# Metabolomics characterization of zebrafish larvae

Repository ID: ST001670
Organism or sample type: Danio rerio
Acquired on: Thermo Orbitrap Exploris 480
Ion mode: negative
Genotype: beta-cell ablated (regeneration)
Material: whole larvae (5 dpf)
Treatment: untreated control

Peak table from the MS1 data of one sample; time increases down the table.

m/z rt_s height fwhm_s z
208.077 350 9.2e4 9 -
141.020 351 9.7e4 25 -
265.100 351 7.0e4 23 -
96.020 351 6.5e4 21 -
297.244 352 6.5e4 59 -
783.584 352 6.4e4 13 -
116.929 352 4.4e5 3 -
241.108 352 7.1e4 16 -
746.579 352 6.8e4 16 -
191.108 353 1.8e5 107 -
125.097 353 5.9e4 10 -
79.030 354 5.5e5 7 -
95.025 354 2.7e5 7 -
303.130 354 8.2e4 13 -
177.041 354 7.2e4 15 -
91.031 354 6.5e4 4 -
88.004 355 4.6e5 5 -
247.069 355 9.5e4 15 -
186.047 355 6.7e4 7 -
171.103 356 6.5e4 29 -
785.582 356 6.0e4 17 1
236.043 356 2.3e5 11 1
873.576 356 1.2e5 35 -
782.582 356 1.0e5 12 -
746.513 356 9.9e4 33 1
248.060 356 7.8e4 41 -
104.025 357 3.2e5 126 -
97.004 357 1.6e5 16 -
337.062 358 7.4e4 23 -
193.013 359 1.0e5 17 -
114.031 360 2.3e5 13 -
140.010 360 1.0e5 20 -
158.034 361 1.2e5 14 -
243.081 361 9.0e4 15 -
764.514 361 7.8e4 29 -
287.036 361 6.1e4 17 -
140.986 363 3.2e5 78 -
141.020 363 1.0e5 22 -
251.059 364 3.7e5 29 -
99.009 365 2.6e5 37 -
